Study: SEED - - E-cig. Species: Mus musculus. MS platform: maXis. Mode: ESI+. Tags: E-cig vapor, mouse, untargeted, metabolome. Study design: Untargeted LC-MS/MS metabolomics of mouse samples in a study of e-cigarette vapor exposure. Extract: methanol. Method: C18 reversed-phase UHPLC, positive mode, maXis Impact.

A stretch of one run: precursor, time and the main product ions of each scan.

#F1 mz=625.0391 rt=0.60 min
477.9890 4
540.0062 11
558.0163 4
622.0291 100
623.0317 18

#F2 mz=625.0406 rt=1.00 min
477.9891 5
540.0055 12
558.0165 4
622.0289 100
623.0317 18

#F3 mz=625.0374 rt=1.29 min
477.9887 4
540.0060 10
558.0167 4
622.0292 100
623.0322 18

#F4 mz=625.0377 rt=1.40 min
477.9882 4
540.0055 11
558.0162 4
622.0289 100
623.0315 19

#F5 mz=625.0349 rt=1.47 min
477.9889 4
540.0056 11
558.0162 4
622.0290 100
623.0317 18

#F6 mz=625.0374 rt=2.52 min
477.9889 4
540.0055 11
558.0172 4
622.0287 100
623.0318 18

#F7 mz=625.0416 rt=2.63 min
477.9897 4
540.0056 11
558.0169 4
622.0290 100
623.0320 19

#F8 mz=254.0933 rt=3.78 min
115.0517 4
125.0145 100
126.0183 8
127.0099 17
129.0750 4
141.0104 6
144.0890 4
151.0285 13
152.0335 4
153.0280 5
154.0747 4
163.0322 10
165.0092 6
165.0400 5
179.0619 10
189.0486 5
207.0514 8
236.0830 4

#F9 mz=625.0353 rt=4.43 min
477.9884 4
540.0058 11
558.0167 4
622.0290 100
623.0321 17

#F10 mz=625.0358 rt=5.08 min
477.9892 4
540.0057 11
558.0163 4
622.0291 100
623.0322 19

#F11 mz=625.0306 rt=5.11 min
477.9881 4
540.0057 11
558.0154 4
622.0284 100
623.0312 17

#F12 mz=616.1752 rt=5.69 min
289.9451 12
349.9612 7
393.9624 10
413.9750 17
415.9713 18
455.9836 12
475.9924 16
477.9878 27
540.0054 43
557.1601 31
558.0136 18
558.1652 12
614.1747 9
616.1775 100

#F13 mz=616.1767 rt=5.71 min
393.9671 13
475.9872 8
477.9882 17
540.0048 44
557.1627 27
558.0164 14
558.1623 15
616.1759 100

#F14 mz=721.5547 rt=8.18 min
184.0729 100
185.0742 6
361.2737 13
362.2796 3
364.2588 4
577.5096 7
721.5643 5

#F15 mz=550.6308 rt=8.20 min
313.2018 5
331.2155 9
550.6295 100

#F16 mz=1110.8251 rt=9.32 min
146.9803 13
184.0726 100
185.0750 4
549.4937 3
571.4736 5
573.4791 5
695.4606 10
696.4614 5
697.4806 9
698.4830 3
728.5222 6
732.5553 35
733.5551 10
734.5707 21
735.5683 10
754.5366 45
755.5386 17
756.5504 36
757.5583 15
758.5601 3

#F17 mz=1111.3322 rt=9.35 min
146.9802 12
184.0727 100
185.0760 4
571.4686 5
573.4852 4
695.4641 10
696.4683 4
697.4795 8
698.4793 4
728.5202 4
732.5522 28
733.5583 14
734.5671 22
735.5720 9
754.5347 42
755.5390 22
756.5510 37
757.5557 12
758.5577 4

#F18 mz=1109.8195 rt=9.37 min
146.9809 11
184.0720 100
185.0750 6
549.4873 4
571.4689 7
573.4866 3
695.4641 14
696.4639 5
697.4757 9
728.5202 6
732.5540 35
733.5573 15
734.5689 25
735.5707 12
754.5357 50
755.5396 20
756.5526 38
757.5566 16
758.5590 5

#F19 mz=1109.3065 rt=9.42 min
146.9810 11
184.0725 100
185.0757 6
571.4699 5
695.4643 11
696.4653 5
697.4754 7
698.4771 3
728.5172 5
732.5537 35
733.5578 14
734.5684 23
735.5704 12
754.5346 46
755.5395 21
756.5506 37
757.5540 16
758.5551 4

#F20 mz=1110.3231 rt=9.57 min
146.9812 10
184.0720 100
185.0761 5
571.4670 6
573.4829 6
695.4600 9
696.4606 3
697.4764 8
698.4770 5
732.5554 27
733.5599 12
734.5700 25
735.5710 9
754.5352 37
755.5355 14
756.5505 38
757.5524 20

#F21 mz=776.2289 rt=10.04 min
146.9803 21
149.0427 10
184.0695 20
223.0616 32
225.0412 9
266.9955 12
281.0480 11
282.0522 9
285.0087 24
297.0807 11
299.0624 57
300.0581 11
341.0172 15
355.0703 100
356.0703 39
357.0678 25
359.0291 41
360.0300 18
361.0290 10
371.1007 30
372.0999 11
429.0874 28
445.1247 9
476.3083 9
478.3279 24
575.5117 14
597.4860 17
721.4876 12

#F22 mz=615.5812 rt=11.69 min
158.9656 4
615.5792 100
